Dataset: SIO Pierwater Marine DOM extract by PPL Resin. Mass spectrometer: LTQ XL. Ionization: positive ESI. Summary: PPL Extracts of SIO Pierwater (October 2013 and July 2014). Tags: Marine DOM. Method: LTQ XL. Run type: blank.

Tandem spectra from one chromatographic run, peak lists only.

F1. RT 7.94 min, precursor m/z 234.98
80.9741 24
86.1086 21
145.8116 15
150.0901 14
157.1680 9
162.8689 29
175.0412 13
176.8797 53
191.1425 57
200.9287 15
202.2213 30
203.1063 100
207.0724 20
217.0967 68

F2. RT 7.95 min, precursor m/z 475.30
347.2832 33
362.3189 32
363.4030 10
387.2571 7
399.2014 11
401.3289 13
413.2921 16
415.3460 23
416.8582 16
431.2983 42
439.2704 13
443.3138 76
457.3392 100
458.2946 24

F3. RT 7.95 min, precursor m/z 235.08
80.9605 24
110.8945 11
161.0201 18
173.0426 19
175.2184 28
177.1691 31
189.0222 12
191.2148 34
203.1732 81
207.2090 30
211.1676 11
213.1806 18
217.1848 100
218.9388 9

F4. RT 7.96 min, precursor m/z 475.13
347.2049 28
362.3242 29
399.2133 8
401.2871 10
413.3235 17
415.3464 21
417.0913 9
430.4969 9
431.2499 34
439.2530 14
442.4609 24
443.3349 68
456.7514 17
457.4279 100

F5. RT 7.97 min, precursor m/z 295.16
177.2193 7
179.1904 10
207.1065 23
209.0992 6
221.1613 27
235.1454 42
237.1729 62
245.1440 8
249.1371 6
251.2568 14
252.2324 7
259.2301 21
263.1630 100
277.3098 46

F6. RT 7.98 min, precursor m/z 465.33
337.3621 17
363.4044 9
377.2924 10
389.1558 12
391.2529 23
403.3828 11
405.3068 32
421.3277 29
422.2234 8
429.2034 11
433.2804 100
434.3463 11
447.3486 55
448.2985 10

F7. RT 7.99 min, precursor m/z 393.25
265.2283 17
281.0009 7
291.1931 6
317.2135 6
319.2554 15
329.3602 7
331.2867 9
333.2897 23
335.0875 35
349.1302 71
357.2611 13
361.2336 100
365.3733 10
375.2036 61

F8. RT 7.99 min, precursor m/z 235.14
80.9406 27
153.1946 13
175.2100 57
177.1574 25
179.1242 29
189.2083 11
191.2030 42
197.0106 13
203.0958 100
204.9878 14
207.1801 61
217.1729 67
217.7860 10
219.1249 29

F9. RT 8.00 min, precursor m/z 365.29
185.0849 46
203.1594 100
237.1938 21
262.2929 35
263.2290 10
277.2938 12
289.2520 8
291.2646 12
305.1541 33
321.2369 24
329.1747 9
333.2529 77
337.2049 8
347.2295 58

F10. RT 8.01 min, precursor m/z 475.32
249.2473 10
347.2719 24
362.3935 21
387.4061 9
398.8086 8
401.3108 8
413.2773 8
415.2481 11
417.2411 11
431.2892 38
443.2599 65
444.3072 16
457.3697 100
458.5050 14

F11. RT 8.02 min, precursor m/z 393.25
265.1186 22
275.2751 5
305.1869 6
317.2074 6
319.2675 7
329.2335 4
331.3733 4
333.2716 18
335.0924 32
349.0887 36
357.1400 16
361.3152 100
363.3488 4
375.2856 48

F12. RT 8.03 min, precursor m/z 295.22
165.0543 6
167.1594 10
193.1167 6
207.1106 14
221.2491 15
233.1699 7
235.1281 50
237.1917 46
239.0504 9
249.1712 6
251.0764 16
259.2227 14
263.1859 100
277.1142 50

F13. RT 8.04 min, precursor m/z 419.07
291.2452 22
331.2274 9
343.1961 11
345.2112 10
357.4000 19
359.2378 10
375.1545 56
381.3476 7
383.1848 15
387.1320 100
389.3852 8
391.0886 9
400.4356 13
401.2909 56

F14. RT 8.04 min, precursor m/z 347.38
135.0915 49
285.2136 8
287.2490 20
291.0790 35
301.3324 7
302.2261 7
303.2298 37
311.1355 25
315.1619 100
316.1957 7
317.2340 7
319.3322 7
329.2556 42
330.2936 11

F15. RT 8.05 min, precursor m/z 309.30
209.1776 7
221.1911 6
223.2309 4
245.1761 5
247.2566 3
249.1300 18
251.1819 6
265.2792 19
273.1672 8
277.2192 100
278.3141 5
291.2990 24

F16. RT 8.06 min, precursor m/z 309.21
193.1516 4
207.2048 3
221.2378 4
233.1718 3
235.1934 8
237.1252 3
245.2184 7
249.1315 12
251.2176 7
265.1907 16
273.1006 6
277.2749 100
281.2148 3
291.1734 17

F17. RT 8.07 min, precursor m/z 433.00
305.3027 37
345.2749 16
357.2130 17
359.2842 12
371.3849 19
373.3851 18
374.8349 50
388.2505 15
388.9963 87
397.2507 19
400.4039 34
401.2975 100
414.2416 21
415.3344 70

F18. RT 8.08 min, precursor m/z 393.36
265.2590 20
290.2174 15
291.0748 8
317.1922 10
319.2184 8
331.2981 12
333.2524 21
334.3730 9
335.1172 38
349.1993 40
357.3245 14
361.2018 100
362.1693 9
375.1372 60

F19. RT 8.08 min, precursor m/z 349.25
135.0380 28
219.1638 6
221.2454 79
247.2361 7
261.2646 9
273.0939 17
275.2762 10
277.3228 6
289.2222 20
305.1899 39
311.1415 14
313.2177 13
317.1507 100
331.2575 45

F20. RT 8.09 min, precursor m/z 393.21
265.2265 20
291.3212 5
305.1494 9
319.2200 9
331.2975 11
333.2465 16
335.1830 29
337.1940 5
349.1146 39
357.2848 7
361.1583 100
363.2403 8
365.3322 7
375.3195 53

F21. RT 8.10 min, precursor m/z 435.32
307.3355 100
321.0237 8
333.3536 6
347.2974 8
359.2896 7
361.3272 12
373.2224 10
375.1999 13
376.9700 14
391.3030 36
399.4074 12
403.2232 75
404.3478 9
417.3487 45

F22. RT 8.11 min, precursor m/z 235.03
81.0095 52
121.0670 5
148.8398 6
156.9832 6
165.1240 7
177.1357 10
178.0755 6
190.9774 48
193.0691 5
199.0426 8
203.2363 88
205.1462 10
207.2594 34
217.2132 100

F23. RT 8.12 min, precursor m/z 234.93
77.1045 9
80.9501 68
150.0466 15
161.0226 33
175.0988 14
177.0451 8
189.1750 12
190.0892 8
191.1490 52
197.1806 20
203.2096 68
207.1223 14
216.0631 23
217.0879 100

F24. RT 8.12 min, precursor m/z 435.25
307.3369 100
359.0823 10
361.2779 18
373.3443 19
375.2535 16
376.2511 6
376.9738 15
385.1291 6
390.4217 8
391.3021 41
399.2466 13
403.3326 98
417.3211 61
418.3006 8

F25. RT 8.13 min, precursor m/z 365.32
126.0829 10
185.1026 70
203.0990 100
237.1598 12
262.2056 53
291.3579 13
303.2635 12
305.1978 55
307.3220 69
321.1353 20
329.2630 21
333.2549 97
335.2657 10
347.2484 76

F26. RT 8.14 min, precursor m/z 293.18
205.1642 8
209.1099 9
219.2375 7
231.2628 4
233.0929 20
235.1288 21
247.1190 6
249.0670 41
251.1943 5
255.0786 8
257.1831 7
261.1788 100
263.3049 5
275.2895 47

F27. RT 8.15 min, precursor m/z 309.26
207.1260 5
221.1871 6
235.2144 5
245.2141 4
247.0001 4
249.1422 14
251.1758 9
265.1945 25
273.1909 11
277.1440 100
278.1331 8
281.0298 4
291.2265 25
292.2721 3

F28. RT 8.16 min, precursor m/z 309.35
221.1154 10
233.2472 4
235.1572 7
236.2053 4
245.3057 5
249.1704 12
251.2047 9
265.2189 16
273.1677 9
277.1670 100
279.2652 4
281.1551 5
291.2010 19
292.3623 6

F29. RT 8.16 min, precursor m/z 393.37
265.0280 24
290.2918 20
305.3264 13
319.2982 7
331.3415 16
333.3194 18
334.3345 8
335.1169 45
349.0244 58
350.3417 8
357.2051 11
361.2824 100
363.2998 9
375.2455 67

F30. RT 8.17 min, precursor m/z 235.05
80.9828 50
95.0711 5
129.1030 5
137.1628 23
160.9908 7
165.2068 5
175.1159 21
177.1290 29
185.1996 15
191.0086 43
203.0835 69
207.1425 7
216.9859 100
218.1409 11

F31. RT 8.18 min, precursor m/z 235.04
80.9959 42
86.0302 22
161.0727 23
162.9082 9
174.1000 13
177.0253 32
178.1265 9
189.2152 14
191.1444 71
193.1679 10
202.0783 34
203.1852 100
205.1300 15
217.1129 58

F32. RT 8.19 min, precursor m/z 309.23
193.2484 4
207.0472 4
221.1243 4
235.2866 6
237.1054 3
245.2344 6
247.2838 4
249.1714 25
251.2284 8
263.2835 3
265.2100 17
273.2080 8
277.2127 100
291.1898 23

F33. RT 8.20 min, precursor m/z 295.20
207.0637 17
221.2454 12
233.1511 4
235.2775 22
237.0381 55
238.8682 4
249.1426 10
251.1158 18
259.1480 8
263.0739 100
264.1182 4
265.2756 6
267.2759 4
277.1639 41

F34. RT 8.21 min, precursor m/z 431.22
303.1879 5
343.4069 6
355.3848 6
357.2471 8
369.4051 11
371.4342 7
372.8896 48
386.9474 100
395.1884 13
399.2733 57
400.2180 6
401.2621 7
413.1871 34
421.8573 5

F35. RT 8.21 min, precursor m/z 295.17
195.1355 5
207.1686 21
219.1627 8
221.1498 17
223.2605 4
233.1953 6
235.1084 33
237.2064 41
249.2744 5
251.1641 13
259.1206 11
263.1145 100
265.2038 13
277.0806 36

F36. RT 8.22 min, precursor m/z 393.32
265.2106 18
281.1739 4
305.0174 6
307.2114 4
319.2010 13
331.2570 9
333.3267 23
335.3255 44
349.1164 41
357.3167 14
361.2440 100
362.4286 5
375.2753 32
376.2769 8

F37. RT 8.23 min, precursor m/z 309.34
221.1801 8
233.0369 4
235.2253 5
236.1278 3
245.1686 10
249.2369 20
251.2784 7
253.2359 3
265.1696 22
273.1634 10
277.1445 100
278.2317 5
279.2839 3
291.2116 24

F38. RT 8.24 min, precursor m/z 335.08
207.1937 23
221.2027 7
259.1583 7
260.1396 5
261.2042 13
273.2389 5
275.1934 11
276.9757 56
279.1896 7
285.2690 6
290.9949 85
299.1421 21
303.1268 100
317.3470 30

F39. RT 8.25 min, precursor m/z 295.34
179.1213 9
193.0449 12
195.1360 12
207.2546 21
221.2666 13
233.2387 7
235.0626 31
237.1504 36
249.3057 7
251.0701 22
259.0827 9
263.1502 100
264.2107 8
277.1079 32

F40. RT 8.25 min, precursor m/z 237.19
81.0204 25
83.0089 16
159.1647 10
163.1299 9
174.9164 10
177.0779 44
179.0692 63
193.0340 52
194.2136 12
201.2387 11
205.0531 100
207.2417 28
209.2296 14
219.1182 48

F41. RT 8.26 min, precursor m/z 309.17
155.0322 3
207.2289 3
221.0459 6
235.1928 8
245.2079 7
249.1848 11
251.1389 6
263.1648 3
265.2857 13
273.1830 11
277.1600 100
291.1888 20

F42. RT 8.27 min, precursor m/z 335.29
207.1349 36
221.2237 5
233.1409 5
247.0800 6
259.3208 7
261.2721 13
273.0492 6
275.2275 13
277.0043 51
290.9894 94
299.2621 18
303.2589 100
304.2757 4
317.2072 34

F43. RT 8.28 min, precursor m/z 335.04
207.1935 22
222.9971 5
247.2628 7
259.1138 6
261.0778 7
275.3145 15
277.0196 48
278.0943 6
291.0050 100
299.3624 11
302.6688 48
303.3172 79
316.2346 14
317.2605 45

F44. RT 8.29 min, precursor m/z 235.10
80.9838 39
121.0984 9
135.1469 17
149.0859 5
159.1421 8
171.1737 7
177.1826 15
190.2158 15
191.0905 25
203.1399 99
205.0783 14
207.0833 14
215.1234 7
217.2069 100

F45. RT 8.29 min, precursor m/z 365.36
185.0946 56
203.1514 100
237.2362 21
262.2047 31
277.2597 9
291.1599 16
305.2709 36
307.3726 46
321.0978 41
329.2202 18
333.3023 85
334.1577 12
347.3236 72
348.3970 16

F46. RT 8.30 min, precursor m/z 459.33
331.3257 25
371.2578 15
385.3433 11
387.3276 13
397.3301 17
399.2457 18
401.1939 15
414.6692 17
415.3888 60
423.3670 30
427.2301 100
428.2245 18
429.1747 11
441.3106 74

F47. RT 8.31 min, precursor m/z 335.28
207.0990 23
233.2057 5
235.1328 8
259.2620 4
261.3158 7
275.1700 23
277.1269 44
291.0882 100
292.3113 8
299.2020 15
303.2585 85
305.1312 6
307.1378 6
317.2417 22

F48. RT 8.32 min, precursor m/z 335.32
202.9748 4
207.1100 21
247.2284 10
261.2092 16
273.2288 9
275.2227 17
276.8927 55
279.0323 6
291.0206 86
299.2154 11
303.2350 100
305.1898 6
307.2589 4
317.3188 36

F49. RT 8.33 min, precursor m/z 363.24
235.2721 24
249.2120 11
261.0787 18
287.3552 12
303.2728 26
305.2828 37
307.2289 9
319.1687 34
327.3389 19
331.3073 100
333.2723 16
335.3155 9
345.2009 57
346.1714 11

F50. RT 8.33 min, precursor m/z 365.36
185.1563 59
203.0337 100
235.2566 7
237.1140 28
291.2355 16
303.2997 9
305.1942 50
307.3509 42
321.2368 21
329.1783 11
333.2905 66
334.3264 11
347.3129 66
348.3100 10

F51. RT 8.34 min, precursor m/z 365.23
126.0594 9
185.0816 47
203.0441 100
237.2419 22
262.3116 43
291.1663 10
303.3256 10
305.2079 35
307.3651 35
321.2675 19
329.1730 8
333.2476 93
347.2628 55
348.3627 13

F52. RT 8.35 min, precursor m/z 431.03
303.2686 15
355.2689 10
357.1890 12
369.3072 10
371.3283 14
372.9242 42
386.3983 10
387.0659 100
395.1809 14
398.1093 27
399.2210 88
403.2450 8
412.3772 8
413.3490 56

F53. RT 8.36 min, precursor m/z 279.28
166.9494 12
191.1252 13
207.2325 15
221.1501 35
233.2948 11
234.1938 9
235.1324 38
243.1432 21
247.1635 100
248.8362 12
251.2419 10
261.2137 62
262.2167 9
264.9647 7

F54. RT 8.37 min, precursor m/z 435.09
307.2901 100
321.3332 9
333.2124 8
347.3828 13
361.2016 16
373.2607 12
375.3079 16
377.2222 13
390.3425 12
391.2612 31
399.3626 11
402.1755 11
403.2202 91
417.3610 45

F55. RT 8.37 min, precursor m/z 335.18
205.1671 4
207.1461 22
247.2539 7
259.2079 3
261.2723 5
273.2265 7
274.1708 3
275.2258 15
277.0554 60
291.0695 81
299.1982 22
303.2234 100
305.3086 8
317.3013 30

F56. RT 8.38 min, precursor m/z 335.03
207.2522 24
259.1095 6
261.2650 9
275.1805 16
276.9675 64
279.1302 6
290.3228 10
291.1472 85
292.2453 7
299.1100 15
302.2012 12
303.2643 100
316.2005 17
317.2411 55

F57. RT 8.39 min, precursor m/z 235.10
80.9287 21
123.0444 5
146.8903 10
160.9821 5
163.1543 12
172.9465 9
177.0879 31
190.9866 39
196.0563 5
203.1371 100
207.1794 15
217.1676 52
218.1027 5
220.2489 9

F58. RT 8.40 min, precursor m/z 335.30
207.1570 26
247.2311 8
252.9687 5
261.1949 15
263.2063 6
275.1033 13
276.9583 69
291.0194 100
299.1458 16
303.1783 98
304.3326 5
305.2367 10
307.3708 10
317.2921 35

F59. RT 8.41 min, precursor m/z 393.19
263.0940 4
265.1989 20
290.2416 8
305.2592 8
317.3080 7
319.2486 10
331.1570 7
333.1800 29
334.9963 31
347.1789 4
349.1320 47
357.2878 10
361.1973 100
375.2598 40

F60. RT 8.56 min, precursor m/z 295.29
179.1191 10
193.1679 9
207.2181 19
221.1448 17
235.1035 44
237.1473 55
249.2299 5
251.1309 34
257.1934 8
259.3179 11
263.1877 100
266.9747 5
277.2621 53
278.0986 6

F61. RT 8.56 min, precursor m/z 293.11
191.1113 13
217.2224 18
219.2562 13
221.2274 10
231.1467 8
233.2494 30
235.1078 24
249.0948 48
257.1864 18
261.1604 100
263.0635 6
265.2510 18
275.1930 47
284.2928 6

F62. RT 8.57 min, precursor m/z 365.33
185.1154 76
203.1140 100
235.2049 8
237.2016 24
262.2298 37
263.1744 8
277.0656 9
291.2379 23
305.1345 40
321.2411 28
329.2318 14
333.2534 93
334.2324 8
347.2098 75

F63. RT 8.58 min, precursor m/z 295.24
192.8274 11
207.1310 15
209.1529 6
221.1490 17
231.2446 4
235.1466 25
237.1833 39
249.2048 7
251.1234 13
259.1208 9
263.1852 100
265.1996 8
277.1852 51
278.2158 6

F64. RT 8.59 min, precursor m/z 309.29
205.1469 4
221.1821 3
235.0589 10
245.2467 5
249.2503 19
251.1560 11
263.3164 3
265.2487 20
273.2736 5
277.2039 100
279.1320 6
281.2100 6
291.1532 19

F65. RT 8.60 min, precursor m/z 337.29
235.2437 11
237.1969 7
249.2404 18
251.1957 8
261.1942 9
263.1024 26
275.0347 7
277.2188 31
279.0600 28
291.3292 9
293.0281 34
301.2148 22
305.2412 100
319.2728 45

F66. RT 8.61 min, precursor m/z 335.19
207.2194 16
233.2633 8
261.1592 14
263.1898 7
275.1515 13
276.9692 56
289.2175 5
290.9724 100
297.2756 5
299.1667 13
303.2861 96
304.6754 6
307.2304 5
317.2672 30

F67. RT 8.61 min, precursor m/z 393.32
265.1751 17
290.3099 19
291.2138 8
305.2923 10
317.3129 13
319.2441 9
331.2984 18
333.1206 20
335.2255 42
349.1311 59
357.1847 17
361.2100 100
363.2556 6
375.3274 69

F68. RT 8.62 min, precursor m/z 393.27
247.3114 7
265.2186 18
305.2073 9
317.0877 7
319.2326 11
321.1874 8
331.3221 10
333.2678 17
335.1073 30
349.1196 67
357.2812 16
361.3147 100
363.2899 12
375.2838 54

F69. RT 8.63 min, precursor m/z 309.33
221.2364 6
235.1938 7
245.1604 6
249.2197 17
251.2132 10
265.1849 17
273.2394 9
277.1797 100
279.1790 4
291.3099 16
292.1766 4

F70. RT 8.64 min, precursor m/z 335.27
185.2242 4
207.1777 12
221.1312 4
261.2413 7
273.2940 7
275.3292 12
277.0783 69
279.2010 5
290.9705 100
297.3485 8
299.2237 17
303.2445 98
305.1857 6
317.2537 36

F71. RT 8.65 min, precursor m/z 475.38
347.2844 31
362.3865 20
387.2877 9
399.1073 8
413.3661 10
415.3144 12
416.6881 12
431.1171 48
432.2626 10
439.3933 20
443.2880 85
444.2939 11
457.3248 100
458.2685 21

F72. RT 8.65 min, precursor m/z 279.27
167.0504 11
177.0540 21
178.9817 14
205.1953 13
217.0756 12
219.1648 26
220.9759 21
235.1228 59
241.1770 11
243.0766 16
247.1291 100
251.1536 10
261.1769 78
262.0846 12

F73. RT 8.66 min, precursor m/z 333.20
205.0461 4
245.3079 4
248.1457 4
257.0976 5
259.1843 6
273.2076 4
275.0119 55
277.2186 5
289.0380 100
295.2821 6
297.3123 9
301.2039 26
305.3196 4
315.2142 19

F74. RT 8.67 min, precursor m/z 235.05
80.9520 32
151.9752 19
161.1531 33
165.8692 17
175.2049 17
177.0174 39
179.2242 18
189.0923 15
191.0325 23
193.2306 13
203.1505 22
206.1768 19
207.0379 17
217.1555 100

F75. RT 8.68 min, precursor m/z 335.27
195.0655 4
207.0557 18
223.1275 4
247.0687 5
261.2472 10
263.3045 4
275.2005 12
276.9979 62
291.0422 100
299.2350 16
303.2285 96
305.2700 5
317.2692 33
318.3100 4

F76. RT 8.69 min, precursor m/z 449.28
235.0226 100
237.0503 79
321.3340 35
361.3389 12
373.1189 9
375.2721 16
387.2778 14
389.2971 18
391.3804 14
405.2964 32
411.1641 9
413.3433 14
417.2295 81
431.3189 55

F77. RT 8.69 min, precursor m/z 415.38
301.3232 14
302.2790 36
303.2653 83
326.8249 13
333.1547 12
355.1591 32
356.9719 33
371.1151 60
377.1617 14
379.2819 29
383.2602 100
397.2830 46
398.2936 15
399.3209 12

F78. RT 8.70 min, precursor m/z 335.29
207.1567 21
233.0976 7
249.1999 5
259.2429 5
261.1875 9
263.1838 6
273.0505 5
275.2286 20
276.9500 64
289.2749 4
291.0223 100
299.2753 15
303.2066 86
317.2026 21

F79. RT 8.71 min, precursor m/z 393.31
265.1504 22
290.2937 11
305.2152 7
317.1224 7
319.2856 7
321.2202 8
333.2795 21
335.0819 31
349.1103 52
355.3707 7
357.3098 7
361.3127 100
375.2495 54
376.3062 7

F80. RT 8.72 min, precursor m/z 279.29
177.0745 13
191.1760 11
203.2077 6
205.1504 16
207.2631 6
219.1206 23
221.0852 27
223.2108 13
235.0167 38
243.1111 12
247.2160 100
249.1899 10
251.1960 6
261.1983 80

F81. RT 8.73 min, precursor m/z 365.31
185.0965 64
203.0852 100
237.2017 20
262.1931 38
289.3182 11
291.2469 15
293.1198 11
305.2117 33
307.2695 67
321.2446 29
329.3147 17
333.1569 75
347.2189 60
348.3611 11

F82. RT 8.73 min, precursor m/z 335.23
207.0939 10
233.2299 6
234.9585 5
245.1706 4
247.0519 5
259.1513 6
261.2916 11
275.1411 19
276.9790 59
291.0114 100
299.2525 17
303.2834 83
304.2650 5
317.2791 35

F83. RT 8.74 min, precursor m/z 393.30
235.1039 7
265.1641 15
290.3196 17
317.3105 7
319.2420 11
331.2447 14
333.2482 21
335.2028 38
349.1316 55
357.2674 9
361.2816 100
363.3480 7
375.2567 54
376.4034 10

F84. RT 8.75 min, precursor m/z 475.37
249.2649 7
347.3438 25
363.2851 9
387.2303 7
399.1469 12
401.2318 8
413.2286 14
417.0234 9
431.1556 48
439.3781 10
443.3246 60
444.2891 14
457.3453 100
458.4718 19

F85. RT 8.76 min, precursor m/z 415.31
287.2424 14
289.1919 14
301.1472 11
302.2034 63
303.2743 100
327.1309 9
333.2369 10
341.2476 13
356.6503 22
371.1890 87
379.1966 37
383.1830 86
397.3483 57
398.3362 13

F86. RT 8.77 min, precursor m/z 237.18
81.0606 7
83.0531 15
137.1524 11
156.9489 7
159.0609 18
173.1371 7
178.9527 28
191.0829 11
193.0327 29
194.1481 8
201.2385 11
205.1592 100
207.2538 7
219.1326 61

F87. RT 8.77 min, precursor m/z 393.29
265.1345 17
290.3305 23
305.2072 13
317.2110 9
319.2898 13
321.2945 7
331.2625 13
333.2278 28
334.8928 29
349.1311 63
357.2415 12
361.2674 100
363.2682 12
375.3011 58

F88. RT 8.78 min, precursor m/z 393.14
265.2496 12
281.1479 9
305.2746 9
317.2780 11
319.2243 11
329.2655 9
331.3181 11
333.2335 25
335.2604 29
349.2441 35
357.1754 22
361.3137 100
363.2353 10
375.2593 55

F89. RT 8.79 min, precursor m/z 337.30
209.1734 10
225.1454 5
235.1744 16
249.1797 7
274.8058 10
277.1650 37
279.0892 41
291.1876 7
293.0265 47
301.1429 19
305.2522 100
307.3229 21
319.2610 45
320.3036 8

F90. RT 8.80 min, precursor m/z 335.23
207.1947 23
233.2148 7
247.2525 8
259.1980 5
275.2161 17
277.0339 46
291.0300 65
292.1088 5
297.2176 3
299.1659 19
303.2040 100
307.2148 4
317.2490 27
318.1566 5

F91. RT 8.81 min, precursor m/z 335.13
207.2009 19
233.2313 4
247.2911 9
261.2107 12
273.2735 7
275.1563 14
277.0572 77
279.1533 8
289.0681 5
291.0430 100
299.1995 22
303.1923 81
305.1442 5
317.1904 29
